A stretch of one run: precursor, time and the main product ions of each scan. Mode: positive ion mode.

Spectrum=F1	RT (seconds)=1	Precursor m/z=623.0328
       mz      Int.
-------------------
  125.995         6
  289.945         6
  309.949         8
  331.955        10
  333.948         7
  351.959         7
  373.964         6
  393.970        16
  413.979        13
  415.970         8
  455.988        21
  457.984         9
  475.993        24
  477.991        42
  540.007        96
  541.009        13
  558.016        30
  623.034       100

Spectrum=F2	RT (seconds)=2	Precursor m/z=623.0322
       mz      Int.
-------------------
  125.991         7
  289.943         6
  291.940         6
  351.959        12
  353.957         6
  393.969        21
  395.970         6
  413.979        15
  415.975        12
  455.988        13
  457.979         9
  475.991        21
  477.991        28
  540.007       100
  541.012        13
  558.015        37
  559.021         6
  623.033        80

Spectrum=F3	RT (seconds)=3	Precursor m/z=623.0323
       mz      Int.
-------------------
  269.936         7
  289.946         7
  331.956         7
  351.958         8
  353.956         6
  373.963         7
  393.972        22
  395.969         8
  411.990         8
  413.974        13
  415.973        11
  455.989        23
  475.997        14
  477.991        29
  540.007        79
  541.007        10
  558.018        32
  623.033       100

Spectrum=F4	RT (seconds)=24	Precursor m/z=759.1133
       mz      Int.
-------------------
   49.937         3
  103.055         3
  121.065        23
  122.070         2
  138.091        21
  139.092         5
  343.719         3
  401.166         3
  622.030       100
  622.558         2
  623.032        13
  624.048         4

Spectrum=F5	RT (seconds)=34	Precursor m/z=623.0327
       mz      Int.
-------------------
  186.961         5
  206.971         7
  290.926         5
  331.954         9
  351.957        10
  373.963         7
  393.970        11
  413.979         6
  415.972        14
  455.987        18
  457.986         5
  475.994        19
  477.990        28
  478.984         5
  540.007        75
  541.007        11
  558.016        31
  623.032       100

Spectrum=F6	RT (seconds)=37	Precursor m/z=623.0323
       mz      Int.
-------------------
  269.936         7
  274.929         6
  287.945         6
  290.925         8
  331.958         6
  349.963         8
  353.952        12
  393.972        18
  413.978        14
  415.974        18
  455.988        24
  475.994        17
  477.990        21
  478.987         8
  540.007        91
  541.008         9
  558.017        24
  623.033       100

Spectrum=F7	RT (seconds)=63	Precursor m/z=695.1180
       mz      Int.
-------------------
  274.082         8
  306.766         7
  354.961         8
  367.916        12
  418.941         7
  454.943         8
  455.133         8
  486.951         7
  509.108        12
  534.595        10
  534.875         7
  589.591         7
  599.951        10
  621.933         8
  622.032       100
  622.099        14
  623.026        11
  623.480         8

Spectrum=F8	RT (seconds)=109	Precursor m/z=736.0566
       mz      Int.
-------------------
  112.104        10
  115.035        15
  167.022        12
  385.969        16
  553.863         9
  563.490         9
  570.723         8
  574.791        18
  584.881        10
  622.032        11
  623.029         9
  623.784         8
  644.011       100
  644.088         8
  644.144        10
  645.008        13
  648.449         9
  683.967         8

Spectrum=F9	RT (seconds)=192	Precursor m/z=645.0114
       mz      Int.
-------------------
  270.187        73
  271.914        75
  362.763        68
  378.855        64
  387.012        65
  389.107        86
  419.706        75
  428.853        74
  459.503        66
  461.226        75
  468.275        77
  476.250        77
  512.284        77
  544.016        78
  591.165        66
  642.227        70
  642.349        71
  645.003       100

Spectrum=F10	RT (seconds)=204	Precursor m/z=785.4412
       mz      Int.
-------------------
  185.068        12
  223.106        12
  225.171        12
  226.117        11
  242.148        14
  265.126        14
  279.210        11
  310.213        12
  342.128        12
  359.154       100
  408.900        12
  464.177        11
  560.097        11
  582.954        12
  585.366        11
  600.882        19
  751.509        14
  785.438        14

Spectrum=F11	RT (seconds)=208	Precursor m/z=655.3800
       mz      Int.
-------------------
  146.097        21
  155.130        20
  186.078        18
  197.124        18
  200.138        27
  227.101        21
  227.132        20
  228.122        18
  234.032        19
  245.111        42
  245.164        19
  302.191        20
  326.171        24
  336.107        19
  427.196        18
  427.254       100
  428.261        19
  447.347        18

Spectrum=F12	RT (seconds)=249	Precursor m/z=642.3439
       mz      Int.
-------------------
   95.023        75
   98.916        81
  133.062        69
  134.974        68
  168.104        67
  272.084       100
  300.066        93
  313.156        65
  317.087        65
  367.005        71
  374.173        83
  405.154        71
  436.183        69
  476.294        64
  531.250        67
  541.294        69
  548.965        67
  640.149        65

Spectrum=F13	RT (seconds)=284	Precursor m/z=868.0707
       mz      Int.
-------------------
  147.019        11
  178.906        17
  230.053        11
  247.047       100
  247.092        13
  248.050        32
  249.107        12
  310.849        11
  427.266        12
  483.977        12
  488.979        11
  521.004        14
  555.159        13
  644.011        87
  645.020        34
  667.349        15
  678.979        12
  737.389        11

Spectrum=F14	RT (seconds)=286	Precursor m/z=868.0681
       mz      Int.
-------------------
  179.004         8
  247.047       100
  248.051        19
  250.993         7
  284.171         6
  327.126         5
  395.201         5
  422.917         5
  484.882         5
  531.039         6
  594.152         5
  644.013        55
  645.021         5
  646.036         5
  684.907         5
  720.932         5
  725.968         6
  750.994         7

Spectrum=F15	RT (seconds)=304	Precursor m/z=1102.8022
       mz      Int.
-------------------
  219.062        12
  309.117        10
  358.197        10
  412.186        11
  497.221         9
  539.944        14
  540.912        20
  542.911        28
  560.897        30
  561.897        10
  562.898       100
  562.961         9
  563.900        11
  564.888        11
  566.901        11
  580.904         9
 1014.249        10
 1014.774        11

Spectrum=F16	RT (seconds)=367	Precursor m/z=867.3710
       mz      Int.
-------------------
  122.936         3
  238.158         2
  277.117         3
  400.418         2
  403.387         2
  437.194         6
  437.242         3
  453.167       100
  453.258         4
  454.171        33
  454.476         2
  454.887         2
  455.168        12
  455.235         2
  456.171         4
  569.089         3
  714.966         2
  779.033         2

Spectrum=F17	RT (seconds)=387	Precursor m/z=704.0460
       mz      Int.
-------------------
  133.084        13
  161.078        13
  178.924        12
  184.072        63
  185.068        12
  189.045        11
  219.124        10
  403.211        11
  444.454        10
  484.944        11
  531.350         9
  540.739         9
  573.975        11
  624.736        12
  642.136        10
  644.010       100
  645.015        15
  646.051        13

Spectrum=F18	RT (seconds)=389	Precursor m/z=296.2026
       mz      Int.
-------------------
  105.069        11
  112.075        13
  148.035         9
  156.084         9
  159.069        16
  168.084        12
  169.085         9
  173.081         9
  177.044         9
  184.075       100
  185.081        35
  199.153         9
  210.085         8
  211.098         9
  224.232        10
  252.267        10
  254.279         8
  261.089         9

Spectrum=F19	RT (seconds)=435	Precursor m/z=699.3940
       mz      Int.
-------------------
  104.107        12
  184.073        49
  211.131        13
  296.996        10
  315.104        17
  322.873        10
  407.275        52
  408.281        12
  503.255        32
  513.955        11
  553.340        33
  554.335        19
  567.105        12
  581.281        12
  622.414        11
  623.042        12
  643.997        12
  699.389       100

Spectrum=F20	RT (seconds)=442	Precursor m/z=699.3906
       mz      Int.
-------------------
  124.997        12
  131.045        11
  165.166        11
  184.071       100
  193.115        16
  211.138        15
  216.923        14
  237.129        10
  253.934        11
  283.889        10
  315.115        10
  316.129        10
  317.101        11
  396.755        14
  421.204        11
  421.810         9
  553.324         9
  699.394        37

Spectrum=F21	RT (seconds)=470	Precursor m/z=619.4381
       mz      Int.
-------------------
  268.923         9
  289.940         9
  331.950        10
  333.949        14
  393.967        15
  395.963        11
  413.972        15
  415.971        16
  455.988        18
  457.984         9
  475.993        19
  477.989        29
  478.062        10
  495.994        10
  540.006       100
  541.009        18
  558.014        34
  619.433         9

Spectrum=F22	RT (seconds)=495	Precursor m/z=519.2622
       mz      Int.
-------------------
  146.095        11
  169.036        10
  210.120        11
  241.187        11
  251.047        10
  252.110        16
  263.074         9
  283.113        12
  285.029        10
  294.248        11
  307.107        15
  312.292        10
  313.206        11
  331.299        13
  351.189        10
  363.165        16
  474.395        12
  519.259       100

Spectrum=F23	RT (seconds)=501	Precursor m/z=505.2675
       mz      Int.
-------------------
  107.087        13
  108.091        16
  123.114        12
  124.113        40
  124.136        15
  136.052       100
  137.054        14
  138.050        37
  156.134        11
  162.063        14
  162.084        14
  187.984        15
  218.137        18
  248.985        13
  304.095        10
  359.142        16
  411.255        11
  503.406        13

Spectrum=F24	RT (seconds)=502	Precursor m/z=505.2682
       mz      Int.
-------------------
   71.042        10
   78.091         9
  107.083        11
  123.122        19
  124.114        17
  125.115        10
  136.052       100
  138.050        42
  140.055         9
  164.064         8
  176.009        10
  218.127        12
  299.175        11
  329.128         8
  373.220         8
  421.855        11
  502.340         9
  503.280        12

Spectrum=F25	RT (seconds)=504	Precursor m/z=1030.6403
       mz      Int.
-------------------
  175.132        11
  184.079        12
  247.097         9
  260.168         8
  281.850        11
  334.891         9
  355.201         9
  366.149        10
  369.198        11
  413.228        13
  653.130         9
  699.494         8
  700.993         8
  727.539        12
  911.546         8
  991.443         8
 1004.555        10
 1030.639       100

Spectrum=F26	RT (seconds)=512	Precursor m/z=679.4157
       mz      Int.
-------------------
  109.104        10
  184.072        26
  186.075        22
  290.194        10
  292.301        10
  306.992        10
  337.150        10
  397.286        12
  415.182        11
  495.266        29
  551.332        11
  552.325        11
  589.422        12
  607.385        42
  609.427        16
  663.453        10
  677.403        17
  679.419       100

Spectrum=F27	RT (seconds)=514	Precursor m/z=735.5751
       mz      Int.
-------------------
   86.095         5
  105.113         5
  164.010         5
  168.075         6
  177.102         6
  184.073        41
  185.079         7
  219.963         6
  242.191         6
  379.281       100
  380.214         5
  380.285        32
  381.292        10
  407.245         6
  444.237         5
  515.226         5
  594.331         5
  675.616         6

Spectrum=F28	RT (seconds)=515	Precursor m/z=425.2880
       mz      Int.
-------------------
  101.057        16
  105.065        18
  143.088        12
  151.069        15
  169.079        19
  171.135        15
  184.075        12
  200.077        15
  249.114        20
  264.269        24
  266.292        14
  295.193        15
  309.170        13
  312.278        15
  326.318        16
  327.308        15
  366.115        12
  425.289       100

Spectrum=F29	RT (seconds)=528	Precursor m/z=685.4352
       mz      Int.
-------------------
   87.046        11
  109.104        17
  156.077        10
  184.074        10
  213.020        13
  270.281        11
  284.275        14
  336.286        10
  366.179        11
  438.245        10
  489.292        10
  496.273        13
  547.569        12
  552.320        10
  553.328        14
  609.406        11
  645.683        10
  685.434       100

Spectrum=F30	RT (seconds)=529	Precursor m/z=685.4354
       mz      Int.
-------------------
  117.094        17
  140.958        13
  177.111        28
  184.072        17
  195.001        16
  203.117        12
  205.116        14
  222.118        13
  339.289        12
  340.290        12
  371.166        11
  397.223        14
  421.353        13
  450.147        11
  547.460        13
  553.336        13
  625.458        13
  685.436       100

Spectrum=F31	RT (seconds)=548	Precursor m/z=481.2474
       mz      Int.
-------------------
   84.080        10
  129.072        12
  170.032        12
  177.110        11
  207.054        10
  211.023         9
  237.129        11
  274.332         9
  275.081        10
  294.084        11
  316.192        11
  335.207         8
  349.154         8
  425.191        12
  426.182         9
  479.291        10
  479.326         8
  481.248       100

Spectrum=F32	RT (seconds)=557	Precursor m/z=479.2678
       mz      Int.
-------------------
  110.097        19
  115.085        13
  133.103        10
  139.074        16
  167.146        11
  184.075        14
  185.084        11
  198.184        17
  202.107        11
  203.120         9
  209.179         9
  285.126        10
  294.019        11
  305.281        11
  346.173        17
  360.854        11
  382.368        11
  479.270       100

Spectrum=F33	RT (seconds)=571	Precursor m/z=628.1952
       mz      Int.
-------------------
  133.097        15
  159.085        14
  201.091        17
  217.110        14
  223.062        30
  262.176        14
  265.275        23
  275.166        28
  281.044        18
  285.022        15
  286.020        20
  308.705        14
  341.016        16
  355.068       100
  356.069        36
  359.024        26
  399.190        15
  626.517        15

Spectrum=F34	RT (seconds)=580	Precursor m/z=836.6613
       mz      Int.
-------------------
   87.042        11
  184.074       100
  186.080        11
  252.267        10
  288.196        11
  306.018        13
  413.253        11
  453.176        11
  465.197        10
  655.642        11
  669.523        11
  670.604        10
  690.512        10
  741.525        12
  752.227        14
  779.596        11
  834.615        11
  836.658        55

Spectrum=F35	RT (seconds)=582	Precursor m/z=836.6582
       mz      Int.
-------------------
  114.045        11
  124.995        10
  135.120        11
  175.135        11
  184.073       100
  185.076        13
  221.153        12
  237.135        11
  244.166        11
  262.736        10
  287.255        13
  537.398        14
  631.607        11
  668.474        11
  778.610        12
  780.575        17
  781.610        11
  836.656        49

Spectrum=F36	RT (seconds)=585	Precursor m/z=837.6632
       mz      Int.
-------------------
  117.093        23
  170.130        19
  173.104        21
  184.074       100
  185.077        32
  203.128        30
  208.002        22
  212.113        25
  224.089        21
  233.196        20
  322.005        20
  434.255        20
  600.443        19
  654.617        23
  778.619        22
  780.583        27
  795.605        24
  837.663        99

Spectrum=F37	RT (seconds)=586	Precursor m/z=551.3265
       mz      Int.
-------------------
   95.083         8
  163.098         9
  174.144         8
  209.035         8
  252.267        21
  252.289         9
  254.143         8
  264.273        11
  270.284         9
  278.274        11
  280.267         9
  282.280        17
  321.061         8
  339.091         8
  413.301         9
  548.593         9
  549.410        10
  551.327       100

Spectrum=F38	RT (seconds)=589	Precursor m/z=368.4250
       mz      Int.
-------------------
   82.065        14
   85.098        10
   98.987        12
  114.134         8
  116.070        14
  121.103         7
  135.122        11
  162.054        15
  162.913         8
  163.024         9
  188.074        13
  264.269        19
  323.352         8
  324.289        14
  324.324        10
  325.744         8
  351.979        10
  368.425       100

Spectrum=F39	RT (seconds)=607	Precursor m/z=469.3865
       mz      Int.
-------------------
   93.070        11
   95.087        15
  123.115        14
  160.914        13
  163.149        14
  167.103        15
  176.059        12
  238.880        12
  245.102        11
  254.251        11
  260.200        13
  270.250        14
  327.080        12
  343.122        12
  387.220        12
  467.162        15
  467.369        13
  469.385       100

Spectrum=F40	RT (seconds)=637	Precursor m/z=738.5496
       mz      Int.
-------------------
  101.097         9
  146.983         6
  164.008         6
  184.073        34
  185.070         7
  246.099         7
  283.267         7
  403.060         7
  436.267         7
  597.474         6
  600.498        17
  619.526        13
  673.505         6
  677.432         6
  735.459        13
  736.463        16
  736.609         6
  738.549       100

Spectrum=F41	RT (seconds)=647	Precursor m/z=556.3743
       mz      Int.
-------------------
  143.119        79
  153.091        59
  154.153       100
  284.285        78
  284.311        71
  291.166        74
  301.307        78
  353.248        74
  400.335        62
  427.344        82
  429.311        60
  438.253        59
  448.264        70
  469.330        85
  541.414        85
  552.366        67
  553.462        84
  554.334        71

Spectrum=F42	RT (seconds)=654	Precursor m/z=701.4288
       mz      Int.
-------------------
   83.086         9
  124.998         8
  167.802         8
  184.073        52
  203.128         9
  206.137         9
  264.270        28
  266.260         8
  291.224         8
  311.291         8
  355.077        10
  429.327         8
  516.359         8
  520.500        18
  617.998         9
  684.392         8
  699.414        11
  701.431       100

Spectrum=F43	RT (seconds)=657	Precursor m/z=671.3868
       mz      Int.
-------------------
   80.951        12
  145.087        19
  157.129        10
  215.158         8
  243.945         8
  292.297        12
  313.178        25
  313.269         9
  360.145        13
  525.264        12
  552.614        12
  553.388        16
  594.016         8
  634.383         9
  669.220        10
  669.393        13
  669.442        11
  671.380       100

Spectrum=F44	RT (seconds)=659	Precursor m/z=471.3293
       mz      Int.
-------------------
  107.988        12
  115.057        12
  156.139        17
  179.071        14
  197.127        16
  210.186        11
  215.187        11
  217.098        12
  227.225        11
  265.974        12
  318.796        13
  326.819        13
  329.200        12
  425.274        12
  427.258        14
  469.222        13
  469.322        12
  471.329       100

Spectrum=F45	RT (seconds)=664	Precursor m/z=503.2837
       mz      Int.
-------------------
  105.069        16
  199.179        14
  233.012        13
  256.255        14
  262.118        14
  266.919        13
  273.230        12
  283.267        13
  305.157        13
  334.164        12
  339.022        17
  400.236        13
  412.292        12
  457.272        14
  500.520        11
  501.363        17
  501.423        11
  503.284       100

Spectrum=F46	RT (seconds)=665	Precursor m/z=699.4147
       mz      Int.
-------------------
   87.046        12
  157.122         9
  177.113        10
  184.076        23
  234.175         9
  235.177         9
  283.269         9
  311.295        19
  319.219         8
  390.972         8
  411.307         9
  468.401         9
  469.301        12
  590.311        18
  644.527        22
  675.447         9
  696.616        11
  699.418       100

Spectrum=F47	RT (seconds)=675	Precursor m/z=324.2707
       mz      Int.
-------------------
   98.005         8
   99.020        12
  112.022        10
  136.117        10
  141.045         7
  159.071         9
  186.224        10
  210.123         7
  251.135        10
  266.201         7
  278.018        11
  324.270       100

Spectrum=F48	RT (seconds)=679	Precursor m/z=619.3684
       mz      Int.
-------------------
  125.997        20
  147.950        17
  204.976        17
  246.953        21
  250.251        17
  262.260        25
  274.931        19
  350.939        17
  352.946        26
  455.992        19
  457.981        18
  475.995        31
  477.997        26
  540.005        43
  558.018        35
  616.572        17
  617.574        19
  619.363       100

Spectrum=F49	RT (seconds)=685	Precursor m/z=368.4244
       mz      Int.
-------------------
   86.106        10
   94.072        12
  165.081        10
  175.068        10
  184.171        11
  215.076         9
  227.026         9
  255.138         9
  256.276         9
  267.269         8
  280.180         9
  309.120        11
  324.332         8
  324.366        10
  325.330         8
  327.237        10
  353.397        10
  368.422       100

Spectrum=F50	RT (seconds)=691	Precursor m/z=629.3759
       mz      Int.
-------------------
  158.967        11
  184.887        10
  226.946        11
  267.156        11
  301.028        13
  312.303        12
  313.171        13
  315.094        10
  319.219        16
  361.221        11
  371.157        13
  375.258        11
  478.714        12
  504.075        13
  507.661        13
  568.271        12
  627.309        14
  629.371       100

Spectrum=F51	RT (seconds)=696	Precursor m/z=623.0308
       mz      Int.
-------------------
   97.104        17
  125.999        23
  184.971        16
  218.914        16
  262.255        15
  264.269        16
  270.987        15
  393.969        30
  415.965        15
  455.983        34
  475.993        19
  477.986        32
  540.006        87
  551.326        20
  558.015        30
  601.417        16
  620.374        16
  623.031       100

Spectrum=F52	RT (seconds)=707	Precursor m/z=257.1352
       mz      Int.
-------------------
   95.048        12
   98.125        11
  116.051        14
  119.074        12
  130.081        11
  146.059        36
  147.069        42
  147.096        13
  158.065        19
  170.128        13
  171.101        10
  175.063       100
  176.072        11
  186.054        24
  187.056        12
  188.069        43
  189.079        14
  200.111        11

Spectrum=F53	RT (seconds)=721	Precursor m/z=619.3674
       mz      Int.
-------------------
  144.821        14
  264.275        15
  287.781        14
  289.938        23
  299.691        17
  310.054        14
  331.962        18
  342.228        15
  385.168        14
  415.971        16
  453.180        15
  455.986        23
  475.998        23
  477.989        35
  540.009        62
  541.012        14
  558.012        32
  619.360       100

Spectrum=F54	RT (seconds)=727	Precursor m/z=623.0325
       mz      Int.
-------------------
   95.050        21
  166.954        19
  204.977        34
  270.978        19
  411.960        20
  413.981        25
  415.020        20
  415.971        25
  443.789        20
  455.980        21
  475.987        37
  477.991        23
  540.007        97
  543.173        19
  558.017        28
  574.357        19
  619.375        30
  623.031       100

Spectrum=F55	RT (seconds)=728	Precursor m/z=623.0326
       mz      Int.
-------------------
  115.963        21
  208.771        22
  209.970        21
  269.031        25
  283.267        21
  351.957        24
  352.188        19
  393.970        39
  476.003        23
  477.990        56
  493.695        19
  540.002       100
  558.016        62
  559.033        23
  560.046        21
  564.552        19
  620.371        21
  623.032        86

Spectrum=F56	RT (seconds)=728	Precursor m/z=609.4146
       mz      Int.
-------------------
  219.065        14
  268.317        12
  270.961        11
  281.897        11
  308.949        11
  352.826        11
  371.153        13
  376.977        11
  399.242        11
  427.242        11
  479.247        12
  495.299        15
  501.490        11
  530.485        14
  532.983        12
  565.563        13
  606.567        11
  609.414       100

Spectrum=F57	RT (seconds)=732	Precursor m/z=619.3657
       mz      Int.
-------------------
  167.071        22
  205.025        19
  218.917        20
  287.949        19
  290.925        42
  308.942        19
  357.140        19
  376.274        21
  393.974        22
  402.281        19
  415.971        24
  455.995        19
  477.996        21
  540.006        39
  558.019        20
  600.641        19
  617.468        21
  619.368       100

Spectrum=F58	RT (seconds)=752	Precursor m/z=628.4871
       mz      Int.
-------------------
  117.088         8
  143.107         9
  257.077         6
  284.141         8
  288.260         8
  335.929         7
  340.399         8
  357.148         7
  361.349         7
  391.940         7
  540.370         7
  560.441         7
  560.503       100
  561.500        28
  625.065        10
  625.305         7
  625.403         8
  626.408        10

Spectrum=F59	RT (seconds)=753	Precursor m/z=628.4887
       mz      Int.
-------------------
   81.031         4
   90.980         7
  175.037         5
  188.909         5
  195.103         8
  265.196         6
  291.156         6
  300.134         5
  374.210         6
  380.955         6
  421.900         7
  559.673         5
  560.499       100
  561.503        31
  562.513        16
  564.985         6
  625.285         5
  625.486         7

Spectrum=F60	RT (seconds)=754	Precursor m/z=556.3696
       mz      Int.
-------------------
  133.098        67
  205.136        50
  216.928        47
  242.277        46
  259.933        44
  266.246        47
  311.165        46
  312.288        46
  327.216        73
  339.003        49
  339.131        56
  355.021        44
  439.948        44
  553.339       100
  553.457        52
  553.854        62
  554.325        47
  554.854        59

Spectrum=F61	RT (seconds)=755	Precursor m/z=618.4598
       mz      Int.
-------------------
   82.944        19
  228.113        14
  287.943        14
  333.049        16
  333.289        14
  401.374        14
  415.975        32
  455.053        14
  455.987        30
  477.993        41
  487.319        15
  515.407        15
  538.652        18
  539.566        14
  540.006        35
  560.501       100
  561.505        27
  616.578        14

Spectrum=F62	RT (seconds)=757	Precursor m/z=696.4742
       mz      Int.
-------------------
  189.111        11
  197.169        12
  200.119        10
  203.131         9
  236.132        13
  283.323         9
  306.150        10
  357.152        11
  537.291        10
  542.515        10
  560.501       100
  560.565        12
  561.505        34
  561.848        11
  562.506        14
  562.560        10
  631.527        10
  693.441        17

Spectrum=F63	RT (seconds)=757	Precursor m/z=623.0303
       mz      Int.
-------------------
   90.980        22
  269.941        36
  312.938        24
  373.967        21
  398.960        25
  455.983        29
  456.988        22
  457.974        37
  475.996        39
  477.984        27
  538.112        21
  540.004       100
  558.013        77
  561.504        23
  562.510        32
  620.373        29
  621.356        29
  623.032        71

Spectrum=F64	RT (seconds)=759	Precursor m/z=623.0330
       mz      Int.
-------------------
  177.113        19
  232.984        18
  238.951        18
  258.152        17
  269.938        18
  290.993        18
  317.229        21
  329.875        17
  351.948        18
  393.969        19
  453.337        20
  455.985        23
  477.985        28
  540.005        96
  558.012        30
  560.492        21
  564.627        19
  623.030       100

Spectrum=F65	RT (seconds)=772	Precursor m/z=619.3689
       mz      Int.
-------------------
  121.064        24
  186.964        29
  191.082        22
  252.151        26
  264.260        22
  269.132        22
  393.969        23
  445.252        23
  455.993        41
  457.986        38
  476.994        37
  477.994        37
  520.006        38
  537.398        32
  540.011       100
  558.016        35
  616.581        30
  619.368        98

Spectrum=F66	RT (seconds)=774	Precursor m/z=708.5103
       mz      Int.
-------------------
  255.114        10
  283.253        10
  377.205        10
  495.262        45
  496.268        18
  511.668        10
  551.329       100
  552.333        30
  553.331        10
  571.473        10
  607.388        67
  608.390        44
  662.418        11
  663.452        61
  664.458        47
  665.543        12
  705.441        10
  705.456        15

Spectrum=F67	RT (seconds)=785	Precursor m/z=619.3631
       mz      Int.
-------------------
  218.924        27
  264.264        38
  271.983        23
  290.929        24
  291.221        23
  316.978        26
  329.973        24
  338.385        25
  393.968        28
  411.976        25
  413.973        24
  477.983        52
  538.583        22
  540.005        51
  558.010        51
  616.583        28
  617.581        43
  619.364       100

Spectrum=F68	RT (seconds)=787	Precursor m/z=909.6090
       mz      Int.
-------------------
   80.949         9
  115.013         8
  124.087        29
  206.154         9
  242.283        38
  242.947        10
  244.231         8
  244.262         8
  245.102         8
  246.245        13
  247.166       100
  248.167        16
  261.192         8
  282.057         9
  364.891         9
  431.084        10
  455.842        10
  664.450         8

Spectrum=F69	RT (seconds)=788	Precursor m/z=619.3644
       mz      Int.
-------------------
  208.969        25
  210.112        24
  270.984        29
  282.280        44
  286.996        30
  288.953        24
  393.972        29
  415.661        32
  415.964        52
  455.990        28
  456.038        27
  475.991        32
  477.986        46
  540.006       100
  541.007        27
  558.014        53
  616.586        39
  619.367        87

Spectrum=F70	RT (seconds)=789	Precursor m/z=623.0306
       mz      Int.
-------------------
  198.971        20
  226.961        19
  264.270       100
  265.294        22
  282.277        28
  309.947        19
  325.352        19
  351.953        40
  359.379        21
  415.966        46
  455.987        26
  477.978        31
  478.839        20
  493.985        19
  540.006        95
  542.006        27
  558.012        19
  623.035        78

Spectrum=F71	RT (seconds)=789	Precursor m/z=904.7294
       mz      Int.
-------------------
   87.046         7
  124.088        24
  233.172         6
  241.105         6
  242.284       100
  243.120         7
  243.286        16
  244.179         6
  244.290        10
  247.165        49
  299.061         7
  429.916         6
  466.230         6
  607.396         9
  663.451        15
  664.462        17
  817.575         6
  904.725         8

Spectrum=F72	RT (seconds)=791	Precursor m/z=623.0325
       mz      Int.
-------------------
  107.980        24
  198.971        21
  216.924        22
  226.953        45
  264.269        26
  310.997        27
  331.017        21
  371.162        21
  393.967        25
  395.981        22
  415.978        29
  457.987        36
  475.994        32
  477.993        40
  540.006       100
  558.014        25
  621.391        28
  623.031        91

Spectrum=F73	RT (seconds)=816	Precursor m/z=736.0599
       mz      Int.
-------------------
  115.035        23
  131.008        12
  184.071        12
  185.079        13
  194.954        12
  241.020        13
  241.165        15
  250.937        13
  458.788        12
  522.984        13
  531.873        15
  532.864        14
  560.045        13
  587.393        13
  591.268        14
  622.039        14
  644.008       100
  645.019        19

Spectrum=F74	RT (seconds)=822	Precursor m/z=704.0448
       mz      Int.
-------------------
  219.118         9
  244.986        11
  289.862        11
  331.944         9
  538.509        13
  566.281        12
  574.237        12
  576.960         9
  581.817         9
  589.799        11
  597.840        10
  617.716         9
  620.288         9
  624.210         9
  644.012       100
  644.093         9
  645.014        34
  654.761        10

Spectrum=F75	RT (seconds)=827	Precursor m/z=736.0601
       mz      Int.
-------------------
  121.033        12
  189.191        13
  398.027        13
  416.901        10
  482.417        10
  493.792        11
  574.771        11
  577.348        11
  587.667        12
  609.807        14
  609.930        10
  616.294        14
  618.700        13
  621.854        11
  622.033        26
  641.009        12
  644.012       100
  645.016        18

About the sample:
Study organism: Homo sapiens
MS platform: maXis
Preparation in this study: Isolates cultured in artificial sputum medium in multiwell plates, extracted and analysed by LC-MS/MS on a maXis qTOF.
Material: culture
Medium: artificial sputum medium
Study: CF Strains ASM Media
